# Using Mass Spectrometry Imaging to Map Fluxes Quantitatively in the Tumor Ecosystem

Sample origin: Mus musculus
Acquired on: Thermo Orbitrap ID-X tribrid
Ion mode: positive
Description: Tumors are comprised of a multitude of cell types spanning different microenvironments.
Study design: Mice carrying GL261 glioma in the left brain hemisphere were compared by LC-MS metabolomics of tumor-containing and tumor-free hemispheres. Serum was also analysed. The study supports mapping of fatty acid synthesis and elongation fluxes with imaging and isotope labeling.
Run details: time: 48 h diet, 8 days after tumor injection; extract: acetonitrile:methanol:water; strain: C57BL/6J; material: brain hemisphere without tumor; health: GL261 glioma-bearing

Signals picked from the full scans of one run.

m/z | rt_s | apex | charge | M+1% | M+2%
90.091 | 312 | 1.1e4 | - | - | -
469.938 | 312 | 1.1e4 | - | - | -
275.135 | 312 | 9.7e3 | - | - | -
322.055 | 312 | 8.3e3 | - | - | -
89.060 | 312 | 7.9e3 | - | - | -
171.149 | 312 | 5.6e3 | - | - | -
547.915 | 312 | 5.3e3 | - | - | -
139.050 | 312 | 5.1e3 | - | - | -
258.108 | 312 | 4.8e3 | - | - | -
391.961 | 312 | 4.7e3 | - | - | -
222.998 | 312 | 4.7e3 | - | - | -
278.993 | 312 | 4.7e3 | - | - | -
162.009 | 312 | 4.1e3 | - | - | -
90.055 | 312 | 3.6e3 | - | - | -
529.905 | 312 | 3.6e3 | - | - | -
257.124 | 312 | 3.3e3 | - | - | -
126.055 | 312 | 3.1e3 | - | - | -
130.966 | 312 | 2.9e3 | - | - | -
77.013 | 312 | 2.5e3 | - | - | -
400.887 | 312 | 2.4e3 | - | - | -
170.090 | 314 | 3.8e4 | - | - | -
153.041 | 314 | 1.5e4 | - | - | -
137.046 | 314 | 1.4e4 | - | - | -
148.060 | 314 | 1.2e4 | - | - | -
134.081 | 314 | 1.0e4 | - | - | -
344.091 | 314 | 9.3e3 | - | - | -
279.119 | 314 | 8.5e3 | - | - | -
153.054 | 314 | 8.5e3 | - | - | -
128.071 | 314 | 8.5e3 | - | - | -
133.063 | 314 | 8.1e3 | - | - | -
123.080 | 314 | 6.7e3 | - | - | -
495.187 | 314 | 5.8e3 | - | - | -
107.060 | 314 | 5.1e3 | - | - | -
300.975 | 314 | 5.1e3 | - | - | -
285.096 | 314 | 4.4e3 | - | - | -
128.953 | 314 | 3.4e3 | - | - | -
153.066 | 314 | 3.1e3 | - | - | -
468.941 | 314 | 2.9e3 | - | - | -
104.069 | 316 | 2.6e4 | - | - | -
229.155 | 316 | 1.9e4 | - | - | -
189.123 | 316 | 1.6e4 | - | - | -
126.103 | 316 | 1.2e4 | - | - | -
145.134 | 316 | 1.1e4 | - | - | -
143.081 | 316 | 9.0e3 | - | - | -
88.076 | 316 | 7.9e3 | - | - | -
123.100 | 316 | 7.5e3 | - | - | -
84.044 | 316 | 6.0e3 | - | - | -
125.071 | 316 | 5.7e3 | - | - | -
158.092 | 316 | 5.5e3 | - | - | -
80.024 | 316 | 3.9e3 | - | - | -
126.066 | 316 | 3.6e3 | - | - | -
111.080 | 316 | 3.2e3 | - | - | -
78.009 | 316 | 3.1e3 | - | - | -
142.086 | 316 | 3.0e3 | - | - | -
159.113 | 316 | 3.0e3 | - | - | -
81.044 | 318 | 2.9e4 | - | - | -
138.091 | 318 | 2.1e4 | - | - | -
103.956 | 318 | 1.3e4 | - | - | -
213.073 | 318 | 1.3e4 | - | - | -
121.086 | 318 | 1.2e4 | - | - | -
174.033 | 318 | 1.2e4 | - | - | -
176.971 | 318 | 9.9e3 | - | - | -
130.050 | 318 | 9.5e3 | - | - | -
109.076 | 318 | 8.4e3 | - | - | -
474.893 | 318 | 6.9e3 | - | - | -
99.055 | 318 | 5.3e3 | - | - | -
119.049 | 320 | 4.5e4 | - | - | -
102.091 | 320 | 4.3e4 | - | - | -
189.123 | 320 | 4.0e4 | - | - | -
183.084 | 320 | 3.6e4 | - | - | -
147.044 | 320 | 3.3e4 | - | - | -
95.049 | 320 | 3.2e4 | - | - | -
146.115 | 320 | 3.1e4 | - | - | -
262.129 | 320 | 2.7e4 | - | - | -
86.060 | 320 | 1.3e4 | - | - | -
171.149 | 320 | 6.0e3 | - | - | -
166.086 | 320 | 5.0e3 | - | - | -
96.044 | 320 | 4.7e3 | - | - | -
112.076 | 320 | 4.3e3 | - | - | -
392.112 | 322 | 1.7e4 | - | - | -
145.985 | 322 | 1.4e4 | - | - | -
103.038 | 322 | 1.3e4 | - | - | -
103.039 | 323 | 5.1e4 | - | - | -
91.053 | 323 | 4.9e4 | - | - | -
247.165 | 323 | 2.7e4 | - | - | -
85.028 | 323 | 2.0e4 | - | - | -
123.043 | 323 | 1.5e4 | - | - | -
118.064 | 323 | 1.2e4 | - | - | -
132.056 | 323 | 1.0e4 | - | - | -
194.117 | 323 | 6.4e3 | - | - | -
107.060 | 323 | 5.8e3 | - | - | -
162.096 | 325 | 1.7e4 | - | - | -
114.091 | 325 | 1.5e4 | - | - | -
103.955 | 325 | 1.3e4 | - | - | -
121.065 | 325 | 1.3e4 | - | - | -
137.060 | 325 | 1.2e4 | - | - | -
103.054 | 325 | 7.2e3 | - | - | -
199.180 | 325 | 7.1e3 | - | - | -
105.074 | 325 | 6.5e3 | - | - | -
162.732 | 325 | 5.9e3 | - | - | -
309.094 | 325 | 4.2e3 | - | - | -
248.113 | 327 | 3.6e4 | - | - | -
190.107 | 327 | 3.5e4 | - | - | -
144.066 | 327 | 3.0e4 | - | - | -
87.044 | 327 | 2.3e4 | - | - | -
158.154 | 327 | 1.9e4 | - | - | -
90.091 | 327 | 1.4e4 | - | - | -
115.087 | 327 | 1.3e4 | - | - | -
372.084 | 327 | 1.1e4 | - | - | -
93.045 | 327 | 8.7e3 | - | - | -
123.080 | 327 | 8.4e3 | - | - | -
151.096 | 327 | 7.3e3 | - | - | -
109.065 | 327 | 6.6e3 | - | - | -
152.071 | 327 | 6.5e3 | - | - | -
106.065 | 327 | 5.3e3 | - | - | -
113.071 | 327 | 4.7e3 | - | - | -
393.329 | 329 | 4.8e4 | 2 | 49 | -
314.085 | 329 | 4.8e4 | - | - | -
161.134 | 329 | 4.0e4 | - | - | -
136.062 | 329 | 3.8e4 | - | - | -
165.052 | 329 | 3.4e4 | - | - | -
641.201 | 329 | 3.2e4 | - | - | -
112.051 | 329 | 2.9e4 | - | - | -
332.088 | 329 | 2.8e4 | - | - | -
166.053 | 329 | 2.2e4 | - | - | -
95.060 | 329 | 2.0e4 | - | - | -
101.060 | 329 | 2.0e4 | - | - | -
203.139 | 329 | 1.7e4 | - | - | -
83.060 | 329 | 1.3e4 | - | - | -
132.102 | 329 | 1.3e4 | - | - | -
369.213 | 329 | 1.3e4 | - | - | -
106.052 | 329 | 1.2e4 | - | - | -
130.086 | 329 | 1.2e4 | - | - | -
74.096 | 329 | 1.2e4 | - | - | -
226.180 | 329 | 1.1e4 | - | - | -
256.081 | 329 | 9.6e3 | - | - | -
354.077 | 329 | 9.1e3 | - | - | -
550.628 | 329 | 8.7e3 | - | - | -
131.118 | 329 | 8.1e3 | - | - | -
84.081 | 329 | 8.1e3 | - | - | -
105.954 | 329 | 7.6e3 | - | - | -
139.050 | 329 | 7.3e3 | - | - | -
197.044 | 329 | 6.7e3 | - | - | -
310.107 | 331 | 1.6e4 | - | - | -
199.020 | 331 | 1.2e4 | - | - | -
376.017 | 333 | 3.6e4 | - | - | -
322.107 | 333 | 3.4e4 | - | - | -
332.089 | 333 | 2.8e4 | - | - | -
121.965 | 333 | 2.7e4 | - | - | -
173.479 | 333 | 2.6e4 | - | - | -
103.956 | 333 | 2.3e4 | - | - | -
144.979 | 333 | 2.1e4 | - | - | -
458.950 | 333 | 2.0e4 | - | - | -
120.066 | 333 | 1.6e4 | - | - | -
87.044 | 333 | 1.5e4 | - | - | -
351.056 | 333 | 1.2e4 | - | - | -
130.050 | 333 | 1.1e4 | - | - | -
761.589 | 333 | 1.1e4 | - | - | -
237.911 | 333 | 1.1e4 | - | - | -
194.082 | 333 | 8.8e3 | - | - | -
210.899 | 333 | 8.5e3 | - | - | -
339.984 | 333 | 8.5e3 | - | - | -
133.062 | 333 | 7.2e3 | - | - | -
235.909 | 333 | 7.1e3 | - | - | -
358.990 | 333 | 5.9e3 | - | - | -
564.990 | 333 | 5.8e3 | - | - | -
98.060 | 333 | 4.0e3 | - | - | -
168.069 | 333 | 3.8e3 | - | - | -
147.113 | 333 | 3.4e3 | - | - | -
691.598 | 333 | 3.0e3 | - | - | -
164.007 | 333 | 2.8e3 | - | - | -
213.092 | 333 | 2.8e3 | - | - | -
114.066 | 334 | 4.8e4 | - | - | -
123.964 | 334 | 4.0e4 | - | - | -
214.091 | 334 | 3.6e4 | 1 | 8 | -
177.039 | 334 | 3.2e4 | - | - | -
261.058 | 334 | 3.2e4 | - | - | -
239.139 | 334 | 3.2e4 | - | - | -
148.060 | 334 | 3.0e4 | - | - | -
190.107 | 334 | 3.0e4 | - | - | -
340.980 | 334 | 3.0e4 | - | - | -
375.054 | 334 | 2.9e4 | - | - | -
383.039 | 334 | 2.4e4 | - | - | -
361.057 | 334 | 2.4e4 | - | - | -
171.110 | 334 | 2.3e4 | - | - | -
276.999 | 334 | 2.3e4 | - | - | -
219.995 | 334 | 1.8e4 | - | - | -
368.082 | 334 | 1.6e4 | - | - | -
152.057 | 334 | 1.5e4 | - | - | -
132.102 | 334 | 1.5e4 | - | - | -
373.038 | 334 | 1.5e4 | - | - | -
453.994 | 334 | 1.4e4 | - | - | -
365.106 | 334 | 1.4e4 | - | - | -
302.995 | 334 | 1.2e4 | - | - | -
379.976 | 334 | 1.2e4 | - | - | -
354.976 | 334 | 1.1e4 | - | - | -
263.002 | 334 | 1.1e4 | - | - | -
396.028 | 334 | 1.0e4 | - | - | -
229.118 | 334 | 8.5e3 | - | - | -
298.040 | 334 | 8.2e3 | - | - | -
83.060 | 334 | 8.1e3 | - | - | -
375.021 | 334 | 8.0e3 | - | - | -
95.013 | 334 | 7.7e3 | - | - | -
281.013 | 334 | 6.8e3 | - | - | -
123.100 | 334 | 6.4e3 | - | - | -
88.076 | 334 | 6.1e3 | - | - | -
214.995 | 334 | 6.0e3 | - | - | -
396.946 | 334 | 5.9e3 | - | - | -
162.009 | 334 | 5.9e3 | - | - | -
418.957 | 334 | 5.7e3 | - | - | -
382.043 | 334 | 5.7e3 | - | - | -
666.586 | 334 | 5.5e3 | - | - | -
257.149 | 334 | 5.3e3 | - | - | -
363.090 | 334 | 5.1e3 | - | - | -
141.018 | 334 | 5.0e3 | - | - | -
474.005 | 334 | 4.8e3 | - | - | -
152.082 | 334 | 4.7e3 | - | - | -
173.081 | 334 | 4.5e3 | - | - | -
735.572 | 334 | 4.4e3 | - | - | -
382.970 | 334 | 4.3e3 | - | - | -
110.060 | 334 | 4.2e3 | - | - | -
130.966 | 334 | 4.0e3 | - | - | -
193.133 | 334 | 3.8e3 | - | - | -
156.102 | 334 | 3.3e3 | - | - | -
172.097 | 334 | 2.9e3 | - | - | -
112.051 | 336 | 2.6e4 | - | - | -
116.069 | 336 | 2.4e4 | - | - | -
138.091 | 336 | 1.8e4 | - | - | -
137.046 | 336 | 1.8e4 | - | - | -
86.060 | 336 | 1.6e4 | - | - | -
176.092 | 336 | 1.5e4 | - | - | -
74.096 | 336 | 8.2e3 | - | - | -
86.096 | 336 | 8.1e3 | - | - | -
175.106 | 336 | 7.3e3 | - | - | -
268.099 | 336 | 6.6e3 | - | - | -
146.092 | 336 | 6.3e3 | - | - | -
150.058 | 336 | 5.3e3 | - | - | -
250.941 | 336 | 5.1e3 | - | - | -
148.096 | 336 | 4.8e3 | - | - | -
120.081 | 336 | 4.7e3 | - | - | -
154.123 | 336 | 3.4e3 | - | - | -
169.086 | 336 | 2.6e3 | - | - | -
117.147 | 336 | 2.5e3 | - | - | -
123.055 | 338 | 3.8e4 | - | - | -
205.068 | 338 | 3.3e4 | - | - | -
221.003 | 338 | 2.5e4 | - | - | -
204.123 | 338 | 2.0e4 | - | - | -
189.087 | 338 | 1.6e4 | - | - | -
100.076 | 338 | 1.3e4 | - | - | -
130.050 | 338 | 1.2e4 | - | - | -
217.155 | 338 | 1.0e4 | - | - | -
291.069 | 338 | 8.9e3 | - | - | -
132.065 | 338 | 8.8e3 | - | - | -
387.019 | 338 | 8.5e3 | - | - | -
290.128 | 338 | 7.0e3 | - | - | -
72.081 | 338 | 7.0e3 | - | - | -
154.086 | 338 | 6.1e3 | - | - | -
195.123 | 338 | 5.6e3 | - | - | -
112.076 | 338 | 5.3e3 | - | - | -
109.076 | 338 | 4.9e3 | - | - | -
166.107 | 338 | 4.8e3 | - | - | -
419.017 | 338 | 4.0e3 | - | - | -
128.082 | 338 | 3.3e3 | - | - | -
108.068 | 338 | 2.3e3 | - | - | -
277.089 | 340 | 2.1e4 | - | - | -
246.145 | 340 | 1.9e4 | - | - | -
176.971 | 340 | 1.4e4 | - | - | -
172.116 | 340 | 1.1e4 | - | - | -
236.938 | 340 | 9.1e3 | - | - | -
90.055 | 340 | 8.4e3 | - | - | -
250.051 | 340 | 8.3e3 | - | - | -
283.042 | 340 | 6.3e3 | - | - | -
80.045 | 340 | 6.2e3 | - | - | -
130.086 | 340 | 6.2e3 | - | - | -
206.154 | 340 | 5.4e3 | - | - | -
90.021 | 340 | 5.3e3 | - | - | -
236.977 | 340 | 5.1e3 | - | - | -
284.080 | 340 | 5.1e3 | - | - | -
299.110 | 340 | 4.2e3 | - | - | -
82.048 | 340 | 4.2e3 | - | - | -
320.091 | 340 | 3.6e3 | - | - | -
271.042 | 340 | 3.5e3 | - | - | -
255.047 | 340 | 2.9e3 | - | - | -
159.113 | 340 | 2.7e3 | - | - | -
258.920 | 340 | 2.2e3 | - | - | -
105.045 | 342 | 3.6e4 | - | - | -
175.108 | 342 | 3.4e4 | - | - | -
202.180 | 342 | 2.0e4 | 1 | 14 | -
138.091 | 342 | 1.8e4 | - | - | -
312.117 | 342 | 1.7e4 | 1 | 16 | -
213.037 | 342 | 8.1e3 | - | - | -
364.117 | 342 | 8.0e3 | - | - | -
220.082 | 342 | 7.7e3 | - | - | -
131.118 | 342 | 7.2e3 | - | - | -
261.121 | 342 | 6.8e3 | - | - | -
103.075 | 342 | 6.7e3 | - | - | -
236.076 | 342 | 5.4e3 | - | - | -
125.107 | 342 | 5.3e3 | - | - | -
134.045 | 342 | 5.2e3 | - | - | -
198.076 | 342 | 4.5e3 | - | - | -
122.081 | 342 | 4.1e3 | - | - | -
188.176 | 342 | 4.1e3 | - | - | -
138.066 | 342 | 4.1e3 | - | - | -
330.073 | 342 | 3.7e3 | - | - | -
286.140 | 342 | 3.5e3 | - | - | -
291.133 | 342 | 3.4e3 | - | - | -
158.081 | 342 | 3.4e3 | - | - | -
100.112 | 342 | 3.0e3 | - | - | -
166.072 | 342 | 2.9e3 | - | - | -
190.067 | 342 | 2.8e3 | - | - | -
163.075 | 342 | 2.8e3 | - | - | -
373.950 | 342 | 2.5e3 | - | - | -
102.127 | 344 | 3.4e4 | - | - | -
130.159 | 344 | 2.6e4 | - | - | -
259.045 | 344 | 2.6e4 | - | - | -
574.095 | 344 | 2.1e4 | - | - | -
114.091 | 344 | 1.5e4 | - | - | -
90.091 | 344 | 1.5e4 | - | - | -
132.056 | 344 | 1.0e4 | - | - | -
111.055 | 344 | 8.6e3 | - | - | -
281.027 | 344 | 8.5e3 | - | - | -
389.104 | 344 | 8.1e3 | - | - | -
89.060 | 344 | 7.6e3 | - | - | -
117.066 | 344 | 6.2e3 | - | - | -
552.871 | 344 | 5.4e3 | - | - | -
365.174 | 344 | 4.6e3 | - | - | -
180.065 | 344 | 4.4e3 | - | - | -
129.102 | 344 | 3.3e3 | - | - | -
596.076 | 344 | 2.9e3 | - | - | -
138.055 | 344 | 2.8e3 | - | - | -
116.143 | 346 | 2.6e4 | - | - | -
213.073 | 346 | 2.0e4 | 1 | 10 | -
121.086 | 346 | 1.1e4 | - | - | -
469.938 | 346 | 8.9e3 | 1 | 32 | -
106.052 | 346 | 8.2e3 | - | - | -
474.894 | 346 | 7.6e3 | - | - | -
391.961 | 346 | 7.2e3 | - | - | -
99.055 | 346 | 5.0e3 | - | - | -
233.063 | 346 | 4.3e3 | - | - | -
108.068 | 346 | 4.1e3 | - | - | -
170.118 | 346 | 4.1e3 | - | - | -
354.908 | 346 | 3.1e3 | - | - | -
314.915 | 346 | 3.1e3 | - | - | -
200.128 | 346 | 3.1e3 | - | - | -
88.039 | 346 | 2.7e3 | - | - | -
396.916 | 346 | 2.6e3 | - | - | -
338.341 | 346 | 2.6e3 | - | - | -
154.134 | 346 | 2.5e3 | - | - | -
365.113 | 348 | 2.3e4 | - | - | -
176.128 | 348 | 1.7e4 | - | - | -
247.129 | 348 | 1.2e4 | - | - | -
126.066 | 348 | 8.7e3 | - | - | -
188.102 | 348 | 7.6e3 | - | - | -
124.039 | 348 | 4.4e3 | - | - | -
96.044 | 348 | 4.4e3 | - | - | -
288.203 | 348 | 4.3e3 | - | - | -
163.133 | 348 | 3.9e3 | - | - | -
278.903 | 348 | 3.8e3 | - | - | -
529.905 | 348 | 3.7e3 | - | - | -
460.854 | 348 | 3.6e3 | - | - | -
534.860 | 348 | 3.4e3 | - | - | -
416.028 | 348 | 3.1e3 | - | - | -
105.070 | 348 | 2.9e3 | - | - | -
178.071 | 348 | 2.4e3 | - | - | -
79.041 | 350 | 3.6e4 | 1 | 13 | -
406.132 | 350 | 1.2e4 | - | - | -
259.129 | 350 | 6.9e3 | - | - | -
382.877 | 350 | 5.1e3 | - | - | -
308.085 | 350 | 3.8e3 | - | - | -
256.093 | 350 | 3.0e3 | - | - | -
80.049 | 352 | 3.6e4 | - | - | -
88.112 | 352 | 3.3e4 | - | - | -
188.103 | 352 | 1.6e4 | - | - | -
176.971 | 352 | 1.3e4 | - | - | -
132.056 | 352 | 7.6e3 | - | - | -
131.118 | 352 | 7.6e3 | - | - | -
248.035 | 352 | 3.0e3 | - | - | -
151.087 | 352 | 2.8e3 | - | - | -
144.980 | 353 | 3.0e4 | - | - | -
216.087 | 353 | 2.8e4 | - | - | -
95.060 | 353 | 2.6e4 | - | - | -
134.081 | 353 | 1.3e4 | - | - | -
126.066 | 353 | 1.2e4 | - | - | -
290.080 | 353 | 1.2e4 | - | - | -
596.217 | 353 | 9.0e3 | - | - | -
215.102 | 353 | 6.9e3 | - | - | -
206.048 | 353 | 6.7e3 | - | - | -
149.023 | 353 | 5.4e3 | - | - | -
274.187 | 353 | 5.3e3 | - | - | -
82.048 | 353 | 5.1e3 | - | - | -
151.061 | 353 | 4.9e3 | - | - | -
189.087 | 353 | 4.5e3 | - | - | -
129.066 | 353 | 4.4e3 | - | - | -
384.150 | 353 | 3.7e3 | - | - | -
174.086 | 355 | 1.0e4 | - | - | -
233.149 | 355 | 7.6e3 | - | - | -
188.176 | 355 | 4.0e3 | - | - | -
773.077 | 357 | 3.3e4 | - | - | -
523.048 | 357 | 3.2e4 | - | - | -
398.033 | 357 | 2.9e4 | - | - | -
